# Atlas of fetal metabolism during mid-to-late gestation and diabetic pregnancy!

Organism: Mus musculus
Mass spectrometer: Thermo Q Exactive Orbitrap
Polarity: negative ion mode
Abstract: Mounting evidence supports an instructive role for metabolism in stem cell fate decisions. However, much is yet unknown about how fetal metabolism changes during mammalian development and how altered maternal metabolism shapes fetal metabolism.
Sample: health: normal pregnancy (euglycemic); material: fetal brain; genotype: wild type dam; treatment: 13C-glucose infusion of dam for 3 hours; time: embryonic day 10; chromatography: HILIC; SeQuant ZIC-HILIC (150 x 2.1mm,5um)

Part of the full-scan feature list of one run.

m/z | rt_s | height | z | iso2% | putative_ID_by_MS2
885.5424 | 84 | 3.3e6 | 1 | 25 |
883.5275 | 84 | 2.3e6 | 1 | - |
834.5225 | 84 | 1.5e6 | 1 | - |
810.5232 | 84 | 9.7e5 | - | - |
971.5651 | 84 | 7.1e5 | - | - |
760.5080 | 84 | 6.7e5 | - | - |
857.5120 | 84 | 6.0e5 | 1 | - |
747.5123 | 84 | 5.9e5 | - | - |
786.5235 | 84 | 5.8e5 | 1 | - |
748.5209 | 84 | 5.6e5 | 1 | - |
806.4912 | 84 | 4.6e5 | - | - |
808.5066 | 84 | 4.2e5 | - | - |
838.5527 | 84 | 3.7e5 | - | - |
746.5073 | 84 | 3.6e5 | - | - |
832.5074 | 84 | 3.1e5 | - | - |
697.2858 | 87 | 5.2e6 | 1 | 9 |
485.3152 | 87 | 1.3e6 | 1 | - |
485.3079 | 87 | 1.0e6 | - | - |
764.5181 | 87 | 8.1e5 | 1 | - |
409.3084 | 87 | 7.3e5 | 1 | - |
485.1717 | 87 | 6.8e5 | 1 | - |
485.3259 | 87 | 4.7e5 | - | - |
738.5030 | 87 | 4.0e5 | 1 | - |
337.3090 | 87 | 3.5e5 | - | - |
485.2785 | 89 | 2.1e8 | 1 | 6 |
547.2785 | 89 | 5.6e7 | 1 | 7 |
339.1971 | 89 | 5.1e6 | 1 | 4 |
792.5335 | 89 | 2.4e6 | 1 | - |
818.5492 | 89 | 1.7e6 | 1 | - |
653.2961 | 89 | 1.7e6 | 1 | - |
311.2930 | 89 | 1.2e6 | 1 | - |
842.5482 | 89 | 1.0e6 | 1 | - |
283.2146 | 89 | 8.4e5 | 1 | - |
483.2725 | 89 | 8.1e5 | 1 | - |
335.1838 | 89 | 6.5e5 | - | - |
844.5616 | 89 | 6.4e5 | 1 | - |
255.2035 | 89 | 6.4e5 | - | - |
816.5332 | 89 | 6.3e5 | 1 | - |
470.2530 | 89 | 6.1e5 | 1 | - |
327.2302 | 89 | 5.7e5 | - | - |
866.5475 | 89 | 5.6e5 | 1 | - |
313.0763 | 89 | 5.4e5 | - | - |
255.3380 | 89 | 5.0e5 | - | - |
121.3204 | 89 | 5.0e5 | - | - |
469.2450 | 89 | 5.0e5 | - | - |
868.5640 | 89 | 5.0e5 | 1 | - |
283.2298 | 89 | 4.8e5 | - | - |
762.5021 | 89 | 4.5e5 | - | - |
128.9948 | 89 | 3.9e5 | - | - |
681.2910 | 89 | 3.7e5 | - | - |
840.5327 | 89 | 3.5e5 | - | - |
283.2620 | 92 | 2.6e8 | 1 | 2 |
325.1816 | 92 | 9.3e6 | 1 | 4 |
311.1663 | 92 | 8.2e6 | 1 | 4 |
357.2983 | 92 | 7.4e6 | 1 | - |
281.2467 | 92 | 6.9e6 | 1 | 25 |
269.2467 | 92 | 3.0e6 | 1 | - |
297.1505 | 92 | 2.3e6 | 1 | - |
255.2751 | 92 | 2.1e6 | 1 | - |
253.2155 | 92 | 1.6e6 | 1 | 106 |
255.2448 | 92 | 1.5e6 | - | - |
255.1903 | 92 | 1.0e6 | - | - |
336.3246 | 92 | 9.8e5 | 1 | - |
613.5367 | 92 | 9.2e5 | 1 | - |
265.1460 | 92 | 9.0e5 | - | - |
227.1902 | 92 | 8.4e5 | - | - |
790.5171 | 92 | 8.2e5 | 1 | - |
846.5797 | 92 | 7.2e5 | 1 | - |
70.8155 | 92 | 6.0e5 | - | - |
303.2306 | 92 | 5.5e5 | - | - |
326.2674 | 92 | 5.4e5 | - | - |
280.2985 | 92 | 5.0e5 | - | - |
373.2568 | 92 | 4.9e5 | - | - |
641.5676 | 92 | 4.8e5 | 1 | - |
293.1765 | 92 | 4.7e5 | - | - |
309.1718 | 92 | 4.5e5 | - | - |
275.1664 | 92 | 4.2e5 | - | - |
722.5077 | 92 | 4.2e5 | 1 | - |
227.1846 | 92 | 4.2e5 | - | - |
239.1994 | 92 | 4.2e5 | - | - |
295.2251 | 92 | 4.1e5 | - | - |
227.2918 | 92 | 3.2e5 | - | - |
280.1408 | 92 | 3.2e5 | - | - |
303.1973 | 92 | 3.2e5 | - | - |
255.2309 | 95 | 3.1e8 | 1 | 1 |
227.1996 | 95 | 1.6e8 | 1 | 1 |
282.2780 | 95 | 6.2e6 | - | - |
447.1308 | 95 | 5.5e6 | 1 | - |
449.1466 | 95 | 5.5e6 | 1 | 4 |
297.2411 | 95 | 4.5e6 | 1 | - |
269.2102 | 95 | 3.2e6 | 1 | - |
384.3091 | 95 | 2.7e6 | 1 | - |
241.2152 | 95 | 2.2e6 | 1 | - |
283.2788 | 95 | 2.1e6 | 1 | - |
820.5647 | 95 | 1.9e6 | 1 | 21 |
299.2569 | 95 | 1.6e6 | 1 | - |
400.3033 | 95 | 1.5e6 | 1 | - |
213.1838 | 95 | 1.2e6 | - | - |
308.2934 | 95 | 1.2e6 | 1 | - |
271.2258 | 95 | 1.1e6 | - | - |
280.2073 | 95 | 1.1e6 | 1 | - |
283.2060 | 95 | 9.4e5 | - | - |
279.2313 | 95 | 8.6e5 | - | - |
794.5470 | 95 | 8.1e5 | 1 | 27 |
585.5053 | 95 | 7.2e5 | 1 | - |
298.2364 | 95 | 7.1e5 | - | - |
283.2260 | 95 | 6.9e5 | - | - |
311.2201 | 95 | 6.7e5 | - | - |
248.0781 | 95 | 6.4e5 | - | - |
393.2745 | 95 | 6.1e5 | - | - |
241.1789 | 95 | 5.9e5 | - | - |
70.0656 | 95 | 5.7e5 | - | - |
372.2723 | 95 | 5.6e5 | - | - |
485.1528 | 95 | 4.9e5 | 1 | - |
280.2922 | 95 | 4.8e5 | - | - |
401.3235 | 95 | 4.5e5 | - | - |
371.2772 | 95 | 4.3e5 | - | - |
283.1973 | 95 | 4.2e5 | - | - |
536.5000 | 95 | 4.2e5 | - | - |
267.2310 | 95 | 4.2e5 | - | - |
283.2923 | 95 | 4.0e5 | - | - |
329.2307 | 95 | 3.9e5 | - | - |
508.4686 | 95 | 3.5e5 | - | - |
870.5785 | 95 | 3.5e5 | 1 | - |
283.2362 | 95 | 3.4e5 | - | - |
280.2624 | 97 | 2.4e8 | 1 | 2 |
278.2468 | 97 | 3.1e7 | 1 | 4 |
254.2470 | 97 | 1.1e7 | 1 | 2 |
205.1576 | 97 | 9.7e6 | 1 | - |
199.1682 | 97 | 4.5e6 | 1 | - |
385.1756 | 97 | 3.2e6 | 1 | 6 |
329.2670 | 97 | 2.7e6 | 1 | - |
296.2570 | 97 | 2.4e6 | 1 | - |
292.2259 | 97 | 2.1e6 | 1 | - |
401.2877 | 97 | 1.5e6 | 1 | - |
255.2418 | 97 | 1.4e6 | - | - |
239.0577 | 97 | 1.3e6 | - | - |
385.1627 | 97 | 1.3e6 | 1 | - |
185.1525 | 97 | 1.3e6 | - | - |
355.1652 | 97 | 1.2e6 | 1 | - |
356.2779 | 97 | 8.9e5 | - | - |
227.2090 | 97 | 7.6e5 | - | - |
255.1234 | 97 | 6.8e5 | - | - |
283.1896 | 97 | 5.5e5 | - | - |
283.1371 | 97 | 5.5e5 | - | - |
339.2260 | 97 | 5.3e5 | - | - |
269.1378 | 97 | 5.3e5 | - | - |
313.2358 | 97 | 5.2e5 | - | - |
403.3038 | 97 | 4.4e5 | - | - |
197.1524 | 97 | 4.3e5 | - | - |
315.2154 | 97 | 4.3e5 | - | - |
340.2462 | 97 | 4.1e5 | - | - |
431.3341 | 97 | 4.1e5 | - | - |
412.1858 | 97 | 4.0e5 | - | - |
373.2929 | 97 | 3.9e5 | - | - |
341.2413 | 97 | 3.5e5 | - | - |
255.2850 | 97 | 3.4e5 | - | - |
145.0484 | 97 | 3.2e5 | - | - |
171.1369 | 100 | 6.2e6 | 1 | - |
342.2622 | 100 | 2.4e6 | 1 | - |
324.2516 | 100 | 1.5e6 | 1 | - |
294.2412 | 100 | 1.5e6 | - | - |
280.2750 | 100 | 1.4e6 | - | - |
265.1060 | 100 | 1.3e6 | 1 | 26 |
211.1318 | 100 | 8.3e5 | - | - |
401.1573 | 100 | 8.0e5 | - | - |
253.1429 | 100 | 6.0e5 | - | - |
301.1992 | 100 | 4.8e5 | - | - |
280.2877 | 100 | 4.5e5 | - | - |
213.1473 | 100 | 4.3e5 | - | - |
500.2740 | 100 | 3.9e5 | - | - |
169.1212 | 100 | 3.7e5 | - | - |
280.3859 | 100 | 3.2e5 | - | - |
227.2181 | 100 | 3.1e5 | - | - |
157.1212 | 103 | 8.4e6 | 1 | - |
417.1522 | 103 | 3.7e6 | 1 | - |
312.2520 | 103 | 3.6e6 | 1 | - |
314.2676 | 103 | 3.5e6 | 1 | - |
310.2365 | 103 | 1.9e6 | 1 | - |
226.2156 | 103 | 8.0e5 | - | - |
227.1633 | 103 | 7.9e5 | - | - |
308.2208 | 103 | 7.9e5 | 1 | - |
255.2795 | 103 | 6.8e5 | - | - |
326.2310 | 103 | 6.1e5 | - | - |
276.2316 | 103 | 4.7e5 | - | - |
199.1318 | 103 | 4.4e5 | - | - |
198.1841 | 103 | 3.9e5 | - | - |
143.1056 | 106 | 2.7e7 | 1 | - |
233.0746 | 106 | 3.7e6 | 2 | - |
165.0387 | 106 | 2.3e6 | - | - |
328.2467 | 106 | 1.7e6 | 1 | - |
467.1564 | 106 | 1.2e6 | 1 | - |
155.1055 | 106 | 9.8e5 | - | - |
280.3092 | 106 | 8.8e5 | 1 | - |
141.0899 | 106 | 8.1e5 | - | - |
280.3184 | 106 | 8.1e5 | 1 | - |
283.3096 | 106 | 6.4e5 | - | - |
584.3522 | 106 | 5.3e5 | 1 | - |
280.2281 | 106 | 3.7e5 | - | - |
163.0742 | 109 | 3.9e6 | 1 | - |
148.9503 | 109 | 2.1e6 | - | - |
556.3209 | 109 | 1.6e6 | 1 | - |
202.0521 | 109 | 8.7e5 | - | - |
285.2046 | 109 | 5.3e5 | - | - |
185.1161 | 109 | 5.2e5 | - | - |
580.3210 | 109 | 3.6e5 | - | - |
129.0899 | 112 | 4.0e6 | 1 | - |
239.1744 | 112 | 3.7e6 | 1 | - |
313.1170 | 112 | 1.7e6 | 1 | - |
170.1164 | 112 | 1.4e6 | 1 | - |
431.1316 | 112 | 6.2e5 | 1 | - |
142.0978 | 112 | 5.7e5 | - | - |
227.1745 | 115 | 1.4e6 | - | - |
136.0383 | 115 | 7.6e5 | - | - |
415.1368 | 115 | 5.7e5 | - | - |
341.2780 | 115 | 3.9e5 | - | - |
129.0536 | 117 | 2.0e7 | 1 | - |
188.0365 | 117 | 9.4e5 | - | - |
271.1897 | 117 | 7.1e5 | - | - |
171.1005 | 117 | 5.1e5 | - | - |
213.1586 | 117 | 4.6e5 | - | - |
300.1792 | 117 | 3.7e5 | - | - |
199.0955 | 117 | 3.5e5 | - | - |
127.0743 | 117 | 3.3e5 | - | - |
226.1427 | 117 | 3.2e5 | - | - |
199.1431 | 120 | 3.9e7 | 1 | - |
135.0430 | 120 | 2.3e7 | 1 | - |
115.0745 | 120 | 1.6e7 | - | - |
190.1427 | 120 | 9.4e6 | 1 | - |
112.9836 | 120 | 8.0e6 | - | - |
254.1143 | 120 | 4.3e6 | - | - |
202.1063 | 120 | 3.1e6 | - | - |
181.1325 | 120 | 2.5e6 | - | - |
236.0908 | 120 | 2.3e6 | - | - |
157.0848 | 120 | 1.1e6 | - | - |
257.1738 | 120 | 1.1e6 | - | - |
276.0705 | 120 | 7.7e5 | - | - |
243.1582 | 120 | 7.0e5 | - | - |
159.1004 | 120 | 6.2e5 | - | - |
200.1271 | 120 | 6.0e5 | - | - |
172.0958 | 120 | 5.6e5 | - | - |
685.4296 | 120 | 5.4e5 | - | - |
173.0797 | 120 | 4.0e5 | - | - |
173.1162 | 120 | 3.7e5 | - | - |
143.0692 | 120 | 3.5e5 | - | - |
184.0958 | 120 | 3.5e5 | - | - |
185.0798 | 120 | 3.3e5 | - | - |
101.0588 | 126 | 1.3e6 | 1 | - |
172.9892 | 126 | 9.9e5 | - | - |
190.0521 | 126 | 6.3e5 | 1 | - |
188.0907 | 126 | 4.7e5 | - | - |
103.0381 | 126 | 4.3e5 | - | - |
148.9987 | 132 | 3.5e6 | 1 | - |
115.0380 | 132 | 1.2e6 | 1 | - |
91.0201 | 132 | 6.4e5 | - | - |
179.0093 | 132 | 5.2e5 | - | - |
121.0217 | 135 | 7.4e5 | - | - |
121.0414 | 138 | 1.9e6 | 1 | - |
121.0112 | 138 | 9.4e5 | - | - |
186.1114 | 138 | 8.9e5 | - | - |
134.0450 | 138 | 6.1e5 | 1 | - |
121.0274 | 141 | 2.0e8 | 1 | - |
121.0228 | 144 | 1.5e6 | - | - |
121.0429 | 144 | 1.4e6 | 1 | - |
121.0234 | 144 | 1.3e6 | - | - |
121.0361 | 144 | 6.4e5 | - | - |
77.0376 | 144 | 4.9e5 | - | - |
121.0469 | 144 | 3.2e5 | - | - |
121.0089 | 147 | 4.5e5 | - | - |
121.0450 | 147 | 4.0e5 | - | - |
121.0199 | 147 | 3.2e5 | 1 | - |
121.0183 | 150 | 7.9e5 | 1 | - |
117.0537 | 153 | 1.1e6 | 1 | - |
121.0372 | 153 | 6.2e5 | - | - |
121.0636 | 153 | 4.7e5 | - | - |
121.0345 | 153 | 3.4e5 | - | - |
121.0127 | 156 | 2.0e6 | 1 | - |
121.0092 | 162 | 4.1e5 | - | - |
138.0539 | 162 | 3.8e5 | 1 | - |
121.0142 | 169 | 8.1e5 | 1 | - |
87.0432 | 169 | 5.6e5 | 1 | 4 |
217.0016 | 175 | 1.1e6 | 1 | 32 |
87.0069 | 194 | 1.1e6 | - | - |
437.2105 | 197 | 6.4e5 | 1 | 4 |
218.1013 | 200 | 8.4e6 | 1 | 1 |
166.0521 | 200 | 2.9e6 | - | - |
111.0180 | 200 | 2.5e6 | 1 | 2 |
87.0069 | 200 | 1.5e6 | 1 | - |
90.0169 | 203 | 3.1e5 | - | - |
103.0381 | 206 | 2.6e6 | - | - |
103.0381 | 216 | 7.9e6 | - | - |
130.0488 | 216 | 1.0e6 | 1 | 4 |
117.0173 | 216 | 9.0e5 | 1 | - |
189.0018 | 219 | 1.3e6 | 1 | 1 |
89.0225 | 219 | 1.1e6 | - | - |
379.0124 | 219 | 5.3e5 | 1 | 4 |
161.0069 | 219 | 3.5e5 | 1 | - |
166.0158 | 222 | 4.4e6 | 1 | 6 |
134.0451 | 222 | 7.2e5 | 1 | - |
356.0265 | 222 | 5.1e5 | 1 | 8 |
103.0380 | 226 | 1.0e7 | 1 | 1 |
142.0488 | 226 | 3.2e5 | 1 | - |
190.0698 | 226 | 3.1e5 | 1 | - |
92.0325 | 232 | 6.9e6 | - | - |
181.0484 | 232 | 1.6e6 | 1 | - |
196.0263 | 232 | 4.7e5 | 1 | - |
164.0695 | 238 | 7.5e6 | 1 | - |
178.0157 | 238 | 1.1e6 | 1 | 5 |
160.0593 | 238 | 1.0e6 | 1 | - |
92.0416 | 238 | 3.4e5 | - | - |
90.0258 | 241 | 2.3e7 | 1 | 2 |
89.0131 | 241 | 2.1e6 | 1 | 7 |
89.0307 | 241 | 1.2e6 | 1 | 93 |
89.0327 | 241 | 8.3e5 | - | - |
89.0341 | 241 | 4.9e5 | - | - |
201.0553 | 241 | 3.1e5 | 1 | - |
187.0397 | 244 | 5.1e6 | 1 | 15 |
89.0253 | 244 | 1.2e6 | 1 | 98 |
89.0170 | 244 | 8.8e5 | 1 | 17 |
189.0531 | 244 | 5.2e5 | 1 | 53 |
89.0268 | 244 | 4.9e5 | 1 | 23 |
89.0189 | 244 | 4.8e5 | - | - |
89.0225 | 247 | 1.9e8 | 1 | 8 |
92.0325 | 247 | 4.5e7 | 1 | 1 |
90.0259 | 247 | 2.3e7 | 1 | 2 |
190.0498 | 247 | 2.1e6 | 1 | 6 |
186.0433 | 247 | 1.1e6 | - | - |
89.0316 | 251 | 2.6e6 | 1 | 45 |
89.0139 | 251 | 1.4e6 | 1 | 9 |
89.0125 | 251 | 1.3e6 | 1 | 10 |
89.0201 | 251 | 1.1e6 | - | - |
92.0421 | 251 | 6.0e5 | - | - |
89.0157 | 251 | 4.6e5 | - | - |
360.0686 | 251 | 3.8e5 | 1 | 7 |
166.0521 | 254 | 3.4e6 | - | - |
135.0641 | 254 | 1.4e6 | 1 | - |
221.0101 | 254 | 3.2e5 | 1 | 13 |
92.0427 | 257 | 3.6e5 | - | - |
88.9995 | 257 | 3.2e5 | - | - |
92.0238 | 257 | 3.2e5 | - | - |
89.0259 | 264 | 6.3e5 | - | - |
116.0333 | 264 | 5.7e5 | 1 | - |
89.0452 | 264 | 4.9e5 | - | - |
130.0852 | 267 | 1.3e7 | 1 | - |
152.0002 | 267 | 6.9e6 | 1 | 4 |
193.0695 | 267 | 7.4e5 | 1 | - |
90.0259 | 270 | 1.1e7 | - | - |
128.0332 | 270 | 2.5e6 | 1 | 6 |
217.0808 | 274 | 1.2e6 | 1 | 13 |
280.0764 | 274 | 3.2e5 | 1 | 12 |
146.9638 | 277 | 1.0e6 | - | - |
103.0129 | 277 | 4.5e5 | 1 | - |
121.0274 | 283 | 8.7e5 | - | - |
155.0076 | 286 | 7.7e5 | 1 | 6 |
187.0702 | 289 | 5.3e5 | 1 | - |
202.1063 | 289 | 3.7e5 | 1 | - |
178.0699 | 292 | 1.6e6 | 1 | 1 |
144.0281 | 292 | 5.4e5 | 1 | 18 |
139.0128 | 292 | 3.1e5 | 1 | - |
146.0437 | 296 | 1.1e7 | 1 | 44 |
124.9893 | 302 | 8.6e5 | - | - |
203.0804 | 305 | 2.3e6 | 1 | - |
346.0880 | 305 | 3.2e5 | - | - |
199.0354 | 311 | 4.6e7 | 1 | 1 |
399.0794 | 311 | 1.3e7 | 1 | 3 |
389.0461 | 311 | 3.8e5 | 1 | - |
75.0069 | 314 | 5.1e5 | - | - |
199.0279 | 314 | 3.3e5 | - | - |
421.0613 | 317 | 5.6e5 | 1 | - |
410.1223 | 317 | 3.8e5 | 1 | - |
621.1049 | 317 | 3.4e5 | 1 | - |
391.0617 | 320 | 4.6e6 | 1 | 3 |
221.0174 | 320 | 4.3e5 | - | - |
191.0176 | 323 | 2.0e7 | 1 | 1 |
383.0438 | 323 | 4.2e6 | 1 | 4 |
391.0297 | 323 | 5.1e5 | 1 | 5 |
85.0276 | 323 | 3.5e5 | - | - |
129.0172 | 326 | 8.3e6 | 1 | 1 |
163.0591 | 326 | 1.4e6 | 1 | - |
116.0697 | 333 | 8.8e6 | 1 | - |
152.9936 | 333 | 5.9e5 | 1 | - |
187.0954 | 333 | 3.7e5 | 1 | - |
443.1037 | 333 | 3.6e5 | 1 | - |
376.1154 | 336 | 3.3e5 | 1 | - |
243.0602 | 339 | 9.8e5 | 1 | 2 | Pseudouridine, C9H12N2O6 [M-H]-
294.9911 | 352 | 7.2e5 | 1 | 3 |
114.0540 | 358 | 1.2e7 | 1 | 2 |
270.0633 | 358 | 7.3e5 | - | - |
383.1195 | 358 | 5.5e5 | 1 | - | Tyrosine, C9H11NO3 [2M+Na-2H]-
202.0464 | 358 | 4.6e5 | 1 | - |
391.1515 | 358 | 4.5e5 | 1 | - |
180.0645 | 362 | 5.3e6 | 1 | - |
348.0843 | 365 | 4.1e5 | 1 | 12 |
151.0590 | 365 | 3.6e5 | 1 | - |
101.0224 | 368 | 2.1e6 | - | - |
94.9787 | 368 | 1.6e6 | - | - |
136.0311 | 368 | 1.0e6 | 1 | 26 |
139.0411 | 368 | 5.1e5 | - | - |
341.1690 | 368 | 4.6e5 | 1 | - |
164.0365 | 371 | 6.1e5 | - | - |
